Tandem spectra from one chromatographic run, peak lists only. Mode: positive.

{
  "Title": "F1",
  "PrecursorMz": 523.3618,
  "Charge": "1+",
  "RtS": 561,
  "data": [[71.9415,3],[72.9155,3],[81.0705,5],[86.0966,5],[184.0728,100],[185.0751,5],[214.1214,7],[282.1866,6],[283.1861,5],[315.9600,5],[337.2752,7],[338.1846,17],[350.2461,8],[354.1790,27],[406.2524,6],[422.2430,10],[479.0814,6],[479.7018,5]]
}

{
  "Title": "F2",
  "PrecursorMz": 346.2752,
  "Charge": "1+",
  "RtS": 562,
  "data": [[57.0704,2],[75.0265,100],[76.0259,3],[93.0368,26],[117.0728,20],[201.0545,2],[230.2106,4],[242.2296,4],[243.1004,3],[260.2404,3],[286.2184,44],[287.2210,7],[304.2289,52],[305.2303,7]]
}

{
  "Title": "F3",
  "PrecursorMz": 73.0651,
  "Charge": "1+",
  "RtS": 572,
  "data": [[50.6352,14],[51.4833,13],[55.0550,14],[56.0501,16],[61.2332,10],[69.4609,10],[69.6908,11],[73.0650,100]]
}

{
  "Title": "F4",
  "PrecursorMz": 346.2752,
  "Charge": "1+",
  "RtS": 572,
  "data": [[57.0706,1],[71.0861,1],[75.0265,100],[76.0260,3],[76.0299,1],[93.0368,32],[117.0729,22],[201.0539,2],[230.2105,5],[242.2288,5],[243.1006,2],[260.2393,3],[286.2185,41],[287.2211,6],[304.2290,61],[305.2314,9]]
}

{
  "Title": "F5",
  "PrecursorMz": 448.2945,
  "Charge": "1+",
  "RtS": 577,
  "data": [[52.9391,5],[69.0706,8],[113.9054,7],[130.0646,9],[137.1657,8],[149.0237,8],[198.1274,37],[217.7478,8],[256.1086,17],[266.1902,34],[278.1902,10],[279.1970,13],[296.8990,9],[320.1159,9],[324.1685,100],[334.2515,14],[392.2308,63],[393.2349,11]]
}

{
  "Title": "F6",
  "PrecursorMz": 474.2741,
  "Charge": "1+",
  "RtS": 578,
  "data": [[69.0704,15],[236.1484,11],[253.1328,8],[266.0917,14],[278.0915,10],[280.1076,5],[318.1225,8],[319.1302,9],[320.1376,29],[321.1408,6],[322.1501,7],[332.1373,17],[333.1453,9],[334.1530,100],[335.1561,16],[337.1400,12],[338.1474,31],[346.1530,34],[347.1566,8],[350.1477,47],[351.1497,7],[387.1914,5],[388.1992,9],[402.2165,36],[403.2213,8],[405.2036,14],[406.2065,6],[418.2121,7]]
}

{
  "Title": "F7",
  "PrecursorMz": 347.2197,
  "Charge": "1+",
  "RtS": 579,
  "data": [[69.0704,3],[75.0265,92],[76.0261,6],[83.0859,13],[93.0369,22],[117.0729,19],[129.1272,4],[161.0590,6],[175.0386,20],[175.0745,8],[177.0542,9],[179.0332,8],[189.0540,19],[201.0907,9],[217.1214,8],[227.1058,22],[228.1101,3],[230.2113,4],[235.1333,3],[242.2291,4],[245.1163,100],[246.1196,12],[263.1259,5],[286.2186,43],[287.2207,15],[301.1790,5],[304.2290,40],[305.2313,14]]
}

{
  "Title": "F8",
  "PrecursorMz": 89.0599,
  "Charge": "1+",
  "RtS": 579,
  "data": [[61.0289,11],[72.0448,100],[72.0811,25],[74.0747,5]]
}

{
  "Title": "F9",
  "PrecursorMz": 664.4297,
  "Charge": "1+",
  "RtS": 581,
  "data": [[69.0704,18],[84.0998,1],[95.8566,1],[129.8969,1],[159.0509,1],[207.2007,1],[253.0848,7],[254.0913,100],[255.0940,6],[266.0914,55],[267.0946,2],[284.9941,1],[306.1594,2],[321.1454,14],[322.1530,93],[322.1917,3],[323.1567,9],[334.1529,53],[335.1575,7],[393.1706,2],[621.1584,2]]
}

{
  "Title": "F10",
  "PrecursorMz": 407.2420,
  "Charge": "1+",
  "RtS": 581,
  "data": [[69.0704,25],[210.1262,4],[226.0972,4],[238.0971,2],[253.0835,11],[254.0914,100],[255.0950,11],[265.0842,1],[266.0915,48],[267.0946,7],[278.0907,2],[278.1895,3],[306.1221,2],[306.1588,3],[320.1366,2],[321.1454,16],[322.1532,67],[323.1565,12],[334.1530,43],[335.1563,9],[336.1684,2]]
}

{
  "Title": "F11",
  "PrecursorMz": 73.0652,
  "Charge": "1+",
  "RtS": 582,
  "data": [[50.6357,23],[52.2076,21],[52.3716,17],[57.1263,18],[62.8827,18],[69.0689,21],[70.3890,20],[73.0651,100]]
}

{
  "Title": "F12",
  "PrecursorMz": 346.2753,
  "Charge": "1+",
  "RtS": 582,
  "data": [[71.0860,2],[75.0265,100],[76.0260,4],[83.0859,3],[93.0368,23],[117.0729,20],[161.0596,2],[175.0384,8],[175.0746,3],[177.0538,3],[179.0333,3],[189.0540,7],[201.0540,4],[201.0909,3],[217.1214,2],[227.1058,7],[230.2108,4],[242.2285,4],[243.1007,4],[245.1163,29],[260.2394,3],[261.1116,1],[263.1277,1],[286.2185,47],[287.2210,7],[301.1786,2],[304.2290,49],[305.2315,8]]
}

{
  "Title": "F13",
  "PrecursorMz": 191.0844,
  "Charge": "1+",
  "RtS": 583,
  "data": [[57.0704,1],[59.0497,5],[73.0653,1],[113.9309,1],[119.0490,3],[121.0285,1],[135.1173,1],[137.1541,1],[149.0229,50],[150.0263,14],[191.0849,100]]
}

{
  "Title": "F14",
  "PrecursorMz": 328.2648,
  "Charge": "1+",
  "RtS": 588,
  "data": [[75.0265,100],[76.0261,2],[76.0300,1],[93.0368,28],[98.9843,6],[117.0729,17],[199.1312,3],[242.2300,3],[286.2182,11],[304.2288,14],[305.2311,3]]
}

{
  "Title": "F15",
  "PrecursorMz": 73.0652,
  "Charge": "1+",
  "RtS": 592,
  "data": [[52.9348,14],[56.0502,18],[73.0651,100]]
}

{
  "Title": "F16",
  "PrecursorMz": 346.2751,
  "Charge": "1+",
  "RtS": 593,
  "data": [[57.0705,1],[75.0265,100],[76.0260,4],[76.0300,1],[83.0859,3],[93.0368,24],[117.0728,21],[175.0381,4],[175.0748,2],[177.0544,2],[179.0334,2],[189.0539,3],[201.0914,2],[217.1211,2],[227.1058,4],[230.2108,5],[242.2292,3],[245.1162,23],[260.2392,2],[286.2184,52],[287.2210,9],[304.2289,47],[305.2313,8],[315.0251,1]]
}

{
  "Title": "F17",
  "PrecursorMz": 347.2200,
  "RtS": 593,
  "data": [[75.0265,100],[76.0260,5],[76.0299,3],[77.0233,3],[83.0858,6],[93.0368,25],[94.0366,2],[117.0729,27],[129.1273,2],[175.0386,6],[175.0754,3],[177.0544,2],[179.0331,3],[189.0539,4],[201.0909,2],[217.1207,3],[227.1059,6],[230.2108,5],[242.2297,3],[245.1164,46],[246.1202,5],[263.1280,3],[286.2186,47],[287.2209,14],[301.1782,4],[304.2290,57],[305.2312,19],[306.2286,3]]
}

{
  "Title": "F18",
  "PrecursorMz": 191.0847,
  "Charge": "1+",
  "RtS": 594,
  "data": [[57.0704,1],[59.0498,10],[73.0651,5],[86.0482,1],[101.0598,2],[119.0491,3],[121.0282,2],[141.9904,1],[149.0229,100],[150.0264,32],[171.1373,1],[191.0850,82]]
}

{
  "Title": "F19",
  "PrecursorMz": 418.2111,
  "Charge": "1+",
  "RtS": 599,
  "data": [[57.0700,3],[61.0135,2],[74.0967,3],[149.0229,3],[235.1234,20],[251.1529,5],[267.1487,5],[278.0925,21],[295.1441,19],[303.1828,5],[306.1724,5],[312.9199,3],[318.1221,20],[318.1562,5],[321.1943,100],[322.1537,3],[322.1970,14],[332.1364,43],[333.1447,21],[346.1530,57],[347.1592,6],[349.1418,5],[350.1453,6],[351.3675,4],[388.1653,15],[403.1896,15],[418.2088,25]]
}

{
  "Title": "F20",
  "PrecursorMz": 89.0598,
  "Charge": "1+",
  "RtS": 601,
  "data": [[61.0289,13],[72.0449,100],[72.0812,15]]
}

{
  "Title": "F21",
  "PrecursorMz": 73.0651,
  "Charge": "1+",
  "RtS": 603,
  "data": [[51.3171,13],[55.0822,15],[56.0501,17],[68.0384,14],[73.0652,100]]
}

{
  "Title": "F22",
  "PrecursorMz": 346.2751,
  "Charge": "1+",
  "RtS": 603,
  "data": [[57.0704,1],[75.0265,100],[76.0259,3],[83.0859,4],[93.0368,25],[117.0729,21],[175.0371,1],[189.0552,1],[227.1045,1],[230.2119,4],[242.2299,5],[245.1165,11],[260.2397,1],[286.2184,52],[287.2212,9],[304.2290,51],[305.2315,9]]
}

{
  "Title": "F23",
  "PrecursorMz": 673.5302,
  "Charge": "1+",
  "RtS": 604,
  "data": [[53.0226,1],[75.0265,100],[76.0262,2],[78.0938,1],[93.0368,27],[95.9470,2],[117.0728,37],[199.1890,2],[285.6941,2],[286.2177,12],[304.2284,28],[328.2657,10],[343.1729,2],[360.2392,2],[524.2403,3]]
}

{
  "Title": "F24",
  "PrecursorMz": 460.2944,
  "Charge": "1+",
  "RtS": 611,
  "data": [[69.0704,21],[195.0908,15],[198.1271,13],[212.1174,9],[240.1120,13],[256.1071,21],[263.1529,10],[266.0915,11],[266.1892,16],[267.0950,11],[268.1070,100],[269.1103,11],[321.1433,9],[322.1517,20],[323.1597,32],[324.1683,35],[328.2646,9],[334.1523,15],[335.1574,31],[336.1684,95],[337.1720,14],[346.2756,10],[348.1685,16],[391.2233,23],[392.2307,13],[404.2320,15],[458.2791,12],[460.2943,12]]
}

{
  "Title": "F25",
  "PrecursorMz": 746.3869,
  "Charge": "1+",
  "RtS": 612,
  "data": [[121.0646,100],[122.0677,3],[135.0800,4],[147.0676,1],[147.0797,7],[150.0907,2],[160.0751,11],[162.0908,5],[173.0956,1],[174.0905,3],[176.1064,7],[186.0908,2],[188.1063,2],[190.1219,4],[201.1017,4],[203.1172,4],[219.1118,2],[253.1332,1],[294.1478,5],[312.1572,2],[321.1571,2],[323.1738,7],[324.1809,3],[337.1888,2],[341.1841,5],[357.1790,21],[358.1840,2],[363.1672,1]]
}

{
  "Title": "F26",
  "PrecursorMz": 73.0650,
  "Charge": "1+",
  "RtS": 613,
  "data": [[54.4377,14],[56.0501,22],[73.0652,100]]
}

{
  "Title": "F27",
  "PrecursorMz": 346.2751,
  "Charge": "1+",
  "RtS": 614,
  "data": [[57.0704,1],[75.0265,100],[76.0261,2],[83.0859,2],[93.0368,22],[117.0728,23],[201.0537,2],[230.2106,5],[242.2291,3],[243.1005,3],[245.1163,4],[260.2407,2],[286.2185,51],[287.2209,9],[296.0624,1],[304.2289,47],[305.2317,8],[315.0251,1]]
}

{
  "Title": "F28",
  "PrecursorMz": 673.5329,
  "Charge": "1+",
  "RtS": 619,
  "data": [[69.9569,1],[75.0265,100],[93.0368,32],[117.0730,42],[178.0704,2],[268.9661,2],[286.2189,14],[304.2291,22],[328.2661,9],[360.2344,3],[403.2886,2]]
}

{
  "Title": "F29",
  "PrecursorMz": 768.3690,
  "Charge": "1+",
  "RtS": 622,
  "data": [[66.9977,3],[209.9204,5],[235.1483,4],[241.0937,96],[242.0963,6],[334.1395,38],[379.1608,100],[380.1638,8],[490.8765,5]]
}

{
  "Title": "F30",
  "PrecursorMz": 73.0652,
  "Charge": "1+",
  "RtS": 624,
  "data": [[53.0588,23],[53.4178,22],[54.6047,22],[56.5129,22],[65.5215,19],[73.0652,100]]
}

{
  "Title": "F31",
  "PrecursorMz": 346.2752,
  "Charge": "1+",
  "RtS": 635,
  "data": [[71.0861,1],[75.0265,100],[76.0260,3],[76.0301,1],[93.0368,24],[117.0727,18],[175.0386,2],[189.0545,2],[201.0913,2],[215.0481,1],[227.1060,2],[230.2121,4],[242.2296,3],[245.1166,15],[260.2401,2],[286.2185,54],[287.2219,6],[304.2288,44],[305.2332,9]]
}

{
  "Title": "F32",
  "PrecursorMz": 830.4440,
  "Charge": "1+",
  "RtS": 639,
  "data": [[121.0646,100],[122.0682,3],[135.0800,3],[147.0804,4],[160.0755,7],[162.0904,3],[174.0897,1],[176.1065,5],[186.0915,1],[190.1225,2],[201.1015,3],[219.1132,1],[266.0924,1],[294.1474,6],[321.1591,1],[322.1551,4],[323.1746,10],[324.1803,3],[334.1543,4],[337.1900,3],[341.1839,3],[357.1788,33],[358.1830,4],[390.2175,1],[402.2179,4],[421.7453,1],[463.3799,1],[659.9041,1]]
}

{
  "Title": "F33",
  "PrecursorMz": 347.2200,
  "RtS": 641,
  "data": [[75.0265,100],[76.0260,7],[76.0299,3],[77.0233,3],[83.0859,5],[93.0368,25],[117.0729,28],[129.1272,2],[175.0384,7],[175.0746,2],[177.0542,3],[179.0327,3],[189.0539,5],[201.0902,2],[217.1217,3],[227.1056,6],[230.2106,7],[242.2290,3],[245.1163,42],[246.1194,5],[263.1266,2],[286.2185,55],[287.2209,18],[288.2163,3],[301.1780,3],[304.2289,61],[305.2313,20],[306.2300,3]]
}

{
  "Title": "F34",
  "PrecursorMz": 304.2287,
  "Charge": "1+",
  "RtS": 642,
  "data": [[57.0705,2],[69.0704,3],[71.0861,2],[75.0265,19],[81.0696,1],[85.1015,1],[88.0574,1],[93.0368,7],[95.0857,1],[111.1168,3],[118.0317,1],[242.2288,6],[243.2311,1],[260.2390,3],[286.2185,64],[287.2212,10],[304.2290,100]]
}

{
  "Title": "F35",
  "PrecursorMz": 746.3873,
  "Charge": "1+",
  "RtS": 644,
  "data": [[121.0646,100],[122.0682,3],[135.0802,1],[147.0795,4],[160.0753,8],[162.0906,4],[174.0916,2],[176.1062,4],[186.0915,1],[190.1223,2],[201.1025,3],[203.1183,1],[219.1123,1],[294.1479,4],[321.1592,2],[323.1732,11],[324.1785,1],[337.1913,1],[341.1849,3],[357.1789,29],[358.1819,3]]
}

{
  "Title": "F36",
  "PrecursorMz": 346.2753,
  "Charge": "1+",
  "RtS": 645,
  "data": [[75.0265,100],[76.0260,3],[83.0859,2],[93.0368,24],[117.0729,20],[189.0540,2],[230.2098,4],[242.2288,5],[245.1163,10],[260.2406,3],[286.2185,51],[287.2215,7],[304.2289,47],[305.2310,7],[315.0277,1]]
}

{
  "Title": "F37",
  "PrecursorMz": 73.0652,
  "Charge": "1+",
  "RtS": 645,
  "data": [[50.6354,31],[51.8320,35],[55.0548,46],[67.8276,32],[71.0427,32],[73.0651,100]]
}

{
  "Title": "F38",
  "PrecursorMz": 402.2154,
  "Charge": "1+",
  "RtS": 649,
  "data": [[60.0906,2],[76.0458,2],[77.9292,2],[167.0546,2],[179.9904,2],[237.1383,13],[238.1406,2],[266.0919,2],[276.1783,2],[278.0918,2],[279.1474,3],[292.1063,7],[305.1483,3],[305.1992,17],[318.1222,64],[318.1593,4],[319.1259,9],[332.1371,3],[333.1449,100],[334.1518,46],[335.1551,3],[346.1516,17],[360.2357,3],[387.1933,3],[402.2164,36]]
}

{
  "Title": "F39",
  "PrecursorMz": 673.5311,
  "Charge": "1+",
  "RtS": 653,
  "data": [[75.0264,100],[78.9927,1],[89.0597,7],[93.0368,28],[117.0728,33],[210.9717,2],[286.2196,15],[288.9070,2],[304.2289,26],[328.2648,10],[359.3534,2],[360.2363,3],[550.0452,2]]
}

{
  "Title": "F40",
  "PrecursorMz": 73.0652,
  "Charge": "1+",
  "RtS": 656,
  "data": [[56.0498,19],[61.8860,19],[73.0652,100]]
}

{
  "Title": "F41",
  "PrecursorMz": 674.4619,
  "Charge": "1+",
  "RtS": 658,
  "data": [[75.0265,100],[93.0369,36],[117.0730,43],[149.0591,3],[163.1112,2],[267.1216,55],[271.9488,3],[286.2193,12],[299.3342,3],[304.2287,19],[323.1834,45],[324.1867,3],[328.2648,9],[388.3361,2],[415.1732,18],[455.7146,2],[471.2360,5]]
}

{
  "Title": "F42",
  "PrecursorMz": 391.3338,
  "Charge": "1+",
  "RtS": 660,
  "data": [[57.0705,3],[75.0266,35],[81.0702,3],[93.0370,7],[114.0913,7],[117.0726,13],[149.0229,100],[167.0507,3],[195.8300,3],[196.8111,4],[198.1693,4],[200.0213,4],[255.0943,4],[286.2187,6],[304.2299,16],[334.1518,7],[386.7998,5]]
}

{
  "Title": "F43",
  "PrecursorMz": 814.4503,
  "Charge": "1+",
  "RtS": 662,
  "data": [[121.0646,100],[122.0680,2],[135.0799,2],[147.0800,7],[160.0747,10],[162.0911,2],[176.1064,8],[186.0912,1],[188.1074,1],[190.1226,4],[201.1021,4],[201.8852,1],[203.1173,5],[219.1127,1],[229.7943,1],[294.1483,5],[312.1574,2],[321.1577,2],[323.1743,9],[324.1809,2],[337.1898,2],[341.1828,8],[357.1787,26],[358.1824,1],[468.2947,2],[645.7507,1]]
}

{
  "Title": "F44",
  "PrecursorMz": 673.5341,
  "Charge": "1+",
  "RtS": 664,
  "data": [[75.0265,100],[76.0262,1],[82.0546,1],[85.0424,1],[93.0369,29],[101.0889,1],[113.9323,1],[115.9161,1],[117.0729,41],[118.0764,1],[259.2332,1],[267.1217,11],[286.2181,16],[304.2292,23],[305.2331,2],[323.1821,9],[328.2632,9],[415.1799,2]]
}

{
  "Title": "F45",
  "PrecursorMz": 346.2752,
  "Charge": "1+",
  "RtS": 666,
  "data": [[57.0705,1],[71.0861,1],[75.0265,100],[76.0260,3],[76.0299,1],[93.0368,25],[117.0729,20],[230.2107,5],[242.2291,5],[260.2392,3],[286.2185,47],[287.2210,6],[296.0623,1],[304.2291,51],[305.2319,7]]
}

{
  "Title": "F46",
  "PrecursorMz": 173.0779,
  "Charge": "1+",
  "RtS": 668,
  "data": [[58.9891,7],[74.0112,5],[92.0231,6],[100.1122,13],[173.0779,100]]
}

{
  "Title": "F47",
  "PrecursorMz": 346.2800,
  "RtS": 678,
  "data": [[71.0862,2],[75.0266,100],[76.0261,4],[83.0859,2],[93.0369,31],[95.0858,1],[117.0730,32],[189.0905,2],[191.0337,2],[230.2108,7],[242.2286,3],[245.1161,4],[260.2400,2],[261.1114,9],[262.1146,3],[273.1103,3],[286.2188,54],[287.2215,8],[296.0610,2],[304.2292,87],[305.2317,12],[316.1672,1],[317.1726,2]]
}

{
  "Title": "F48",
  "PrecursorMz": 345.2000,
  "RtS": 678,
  "data": [[71.0860,3],[75.0265,100],[83.0859,5],[93.0369,28],[95.0858,3],[117.0729,37],[179.0340,2],[187.0748,1],[189.0904,10],[191.0334,6],[201.0549,3],[215.1064,4],[229.0852,1],[229.1221,2],[230.2097,6],[242.2295,3],[243.1008,5],[257.1176,4],[260.2404,3],[261.1114,37],[262.1154,3],[271.1692,1],[273.1111,13],[286.2186,62],[299.1628,8],[304.2291,92],[316.1655,7],[317.1726,7]]
}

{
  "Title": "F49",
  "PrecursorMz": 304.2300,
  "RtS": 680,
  "data": [[69.0704,2],[75.0266,1],[111.1165,2],[137.0595,1],[145.0642,3],[161.0592,5],[173.0591,2],[201.1265,1],[217.1214,1],[219.1020,1],[219.1370,1],[229.1214,9],[230.1245,2],[247.1319,100],[248.1352,27],[249.1370,2],[286.2185,10],[287.2198,1],[304.2288,17]]
}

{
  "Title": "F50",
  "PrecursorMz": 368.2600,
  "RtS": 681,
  "data": [[195.0894,6],[199.9477,7],[202.1405,6],[368.2574,100]]
}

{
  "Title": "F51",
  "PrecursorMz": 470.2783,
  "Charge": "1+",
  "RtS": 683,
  "data": [[90.0232,3],[117.8535,4],[148.8602,5],[199.1331,4],[332.1392,21],[333.1447,23],[334.1526,38],[345.1458,11],[346.1522,56],[347.1557,17],[358.1541,19],[386.1840,36],[401.2087,100],[402.2138,30],[414.2184,7],[463.4241,7]]
}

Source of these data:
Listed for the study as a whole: Bacteria, Fungi
Mass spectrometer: Q Exactive Plus
Preparation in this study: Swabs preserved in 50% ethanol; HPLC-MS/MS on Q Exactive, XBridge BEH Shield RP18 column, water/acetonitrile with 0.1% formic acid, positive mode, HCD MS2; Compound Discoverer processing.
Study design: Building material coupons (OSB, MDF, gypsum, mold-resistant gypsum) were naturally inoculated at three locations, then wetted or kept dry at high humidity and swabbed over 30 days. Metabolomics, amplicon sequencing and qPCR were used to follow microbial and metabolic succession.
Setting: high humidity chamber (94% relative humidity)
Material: building material coupon swab
Study: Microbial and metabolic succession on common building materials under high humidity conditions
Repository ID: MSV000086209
